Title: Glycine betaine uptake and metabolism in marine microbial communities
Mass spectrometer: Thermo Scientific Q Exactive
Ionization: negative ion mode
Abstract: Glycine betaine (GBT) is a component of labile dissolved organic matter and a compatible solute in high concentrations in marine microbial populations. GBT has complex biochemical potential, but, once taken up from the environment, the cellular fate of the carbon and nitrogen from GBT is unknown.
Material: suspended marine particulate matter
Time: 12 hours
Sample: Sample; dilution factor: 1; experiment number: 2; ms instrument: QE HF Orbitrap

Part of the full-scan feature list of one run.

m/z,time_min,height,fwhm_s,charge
151.062,8.50,1.5e5,25,-
283.637,8.50,8.7e4,7,-
90.970,8.54,6.4e5,48,-
136.051,8.54,3.2e5,11,-
228.932,8.54,2.9e5,16,-
81.045,8.54,2.6e5,12,-
339.904,8.55,3.5e5,18,-
60.947,8.57,3.7e5,57,-
312.902,8.57,1.2e5,10,-
328.879,8.57,1.1e5,11,-
146.024,8.57,1.1e5,9,-
112.984,8.57,9.3e4,13,-
162.959,8.58,3.1e5,19,-
122.966,8.58,1.9e5,23,-
156.942,8.60,2.3e5,19,-
188.939,8.60,2.0e5,24,-
117.928,8.60,1.2e5,10,-
92.049,8.62,1.5e5,19,-
294.904,8.62,1.3e5,15,-
61.003,8.63,4.0e5,17,-
180.957,8.63,2.7e5,19,-
222.915,8.63,1.9e5,18,-
117.018,8.63,8.6e4,8,-
140.965,8.65,2.2e5,7,-
246.930,8.65,1.8e5,21,-
262.907,8.65,1.4e5,13,-
212.017,8.66,1.4e5,8,-
74.993,8.68,3.1e5,50,-
164.035,8.68,1.8e5,44,-
123.901,8.70,4.8e5,19,-
172.023,8.70,2.2e5,11,-
175.021,8.71,1.9e5,8,-
76.969,8.71,1.2e5,16,-
199.170,8.71,1.1e5,38,-
129.091,8.71,9.1e4,17,-
157.011,8.71,6.8e4,6,-
346.872,8.73,3.0e5,7,-
348.870,8.73,2.6e5,7,-
133.015,8.73,1.5e5,15,-
101.023,8.73,1.0e5,9,-
136.012,8.73,1.0e5,10,-
96.008,8.74,1.1e5,20,-
125.899,8.76,2.7e5,9,-
60.978,8.77,2.0e5,15,-
256.236,8.77,1.2e5,26,-
180.926,8.77,1.0e5,6,-
68.013,8.82,3.1e5,17,-
103.998,8.82,2.1e5,48,-
100.039,8.82,1.1e5,5,-
120.056,8.83,5.5e5,5,-
130.040,8.83,5.3e5,7,-
171.067,8.83,5.2e5,5,-
148.051,8.83,5.0e5,5,-
121.051,8.83,4.9e5,6,-
65.013,8.83,4.8e5,13,-
157.051,8.83,4.3e5,10,-
118.040,8.83,4.2e5,6,-
159.067,8.83,4.1e5,8,-
163.062,8.83,4.1e5,6,-
134.035,8.83,3.9e5,11,-
150.066,8.83,3.9e5,7,-
186.078,8.83,3.8e5,7,-
92.024,8.83,3.8e5,9,-
105.045,8.83,3.8e5,16,-
175.062,8.83,3.5e5,8,-
133.051,8.83,3.3e5,5,-
82.029,8.83,3.1e5,30,-
162.067,8.83,2.5e5,10,-
122.035,8.83,2.5e5,9,-
111.055,8.83,2.3e5,13,-
147.067,8.83,2.3e5,10,-
95.024,8.83,2.1e5,10,-
110.035,8.83,2.0e5,10,-
173.828,8.83,1.4e5,17,-
301.936,8.83,9.0e4,8,-
60.967,8.85,2.3e5,7,-
119.946,8.85,1.5e5,13,-
141.001,8.87,1.2e5,26,-
182.929,8.88,2.3e5,8,-
171.831,8.90,4.0e5,18,-
168.835,8.90,1.8e5,16,-
108.019,8.90,1.0e5,14,-
61.004,8.91,3.5e5,20,-
293.176,8.91,1.9e5,19,-
184.927,8.91,1.6e5,7,-
170.833,8.93,3.1e5,22,-
61.005,8.94,2.5e5,10,-
227.963,8.94,1.9e5,10,-
92.049,8.94,1.4e5,15,-
208.934,8.94,1.2e5,23,-
108.936,8.94,1.0e5,8,-
182.856,8.94,9.1e4,10,-
178.858,8.96,1.6e5,8,-
172.830,8.96,1.4e5,19,-
227.960,8.98,1.6e5,11,-
138.019,8.98,9.4e4,10,-
326.760,8.98,9.1e4,14,-
101.023,8.98,8.0e4,7,-
61.027,8.99,2.2e5,9,-
132.899,8.99,1.3e5,27,-
128.900,8.99,1.2e5,13,-
185.056,8.99,1.2e5,6,-
266.804,9.01,1.5e5,15,-
124.051,9.01,9.8e4,7,-
161.045,9.01,6.7e4,7,-
145.051,9.02,4.3e5,5,-
260.787,9.02,1.1e5,22,-
198.078,9.02,9.7e4,9,-
180.859,9.04,2.3e5,44,-
270.798,9.04,1.8e5,23,-
212.948,9.04,1.8e5,17,-
257.939,9.04,1.7e5,31,-
159.905,9.04,1.6e5,17,-
92.959,9.04,1.0e5,10,-
268.801,9.05,2.9e5,21,-
110.925,9.05,2.3e5,46,-
177.859,9.05,1.7e5,34,-
176.858,9.05,1.2e5,11,-
320.743,9.05,9.1e4,12,-
246.806,9.05,8.1e4,11,-
289.070,9.07,3.7e5,10,-
136.862,9.07,3.4e5,61,-
135.894,9.07,2.4e5,36,-
264.781,9.07,1.8e5,20,-
201.113,9.07,1.5e5,10,-
210.842,9.07,1.4e5,23,-
346.891,9.07,1.4e5,24,-
206.822,9.07,8.3e4,27,-
96.921,9.09,3.5e5,60,-
291.067,9.09,1.4e5,12,-
208.845,9.09,1.3e5,10,-
208.061,9.09,1.1e5,26,-
212.839,9.09,1.0e5,19,-
137.035,9.10,2.5e5,10,-
188.092,9.10,1.6e5,17,-
227.963,9.12,2.1e5,9,-
129.091,9.12,1.1e5,6,-
96.008,9.12,9.1e4,21,-
137.891,9.12,8.5e4,8,-
196.064,9.13,8.7e4,27,-
109.040,9.15,6.3e5,4,-
93.045,9.15,1.5e5,10,-
204.825,9.16,1.7e5,25,-
173.093,9.16,8.8e4,10,-
174.860,9.18,1.4e5,23,-
262.784,9.20,2.0e5,21,-
156.997,9.20,1.5e5,26,-
152.001,9.20,7.5e4,10,-
152.883,9.21,2.8e5,22,-
202.828,9.21,1.0e5,26,-
61.004,9.23,1.2e5,19,-
164.035,9.23,8.0e4,21,-
61.036,9.24,2.2e5,9,-
268.914,9.24,8.4e4,32,-
137.940,9.24,6.9e4,13,-
107.024,9.26,1.3e5,41,-
111.019,9.26,6.9e4,8,-
149.046,9.26,6.3e4,10,-
177.077,9.27,1.0e5,14,-
189.077,9.27,1.0e5,16,-
93.008,9.27,9.4e4,7,-
61.991,9.27,9.1e4,31,-
138.066,9.27,6.2e4,4,-
161.046,9.27,5.8e4,22,-
60.967,9.29,1.8e5,18,-
173.082,9.29,1.6e5,12,-
215.067,9.31,2.5e5,9,-
208.902,9.31,1.2e5,44,-
129.091,9.31,7.3e4,20,-
270.112,9.31,6.7e4,6,-
132.056,9.32,6.1e5,23,-
130.040,9.32,3.4e5,10,-
131.035,9.32,3.4e5,13,-
133.051,9.32,2.2e5,13,-
147.067,9.32,1.4e5,14,-
133.040,9.32,1.0e5,8,-
61.005,9.34,1.4e5,10,-
346.872,9.34,5.8e4,8,-
152.995,9.35,1.1e5,9,-
61.027,9.37,1.8e5,22,-
137.891,9.37,7.2e4,19,-
61.001,9.38,5.1e5,7,-
150.860,9.38,6.2e4,7,-
129.055,9.38,6.2e4,22,-
284.268,9.40,6.5e4,8,-
179.860,9.40,6.5e4,10,-
124.121,9.40,6.2e4,13,-
72.008,9.40,6.1e4,5,-
116.071,9.40,5.3e4,9,-
286.880,9.42,2.7e5,39,-
162.067,9.42,9.5e4,23,-
270.911,9.42,6.0e4,10,-
148.891,9.43,7.6e4,25,-
318.061,9.43,5.0e4,12,-
60.983,9.45,6.2e5,13,-
248.053,9.45,1.3e5,44,-
76.969,9.45,6.0e4,7,-
107.037,9.45,5.5e4,6,-
110.933,9.45,5.5e4,11,-
282.085,9.46,7.2e4,11,-
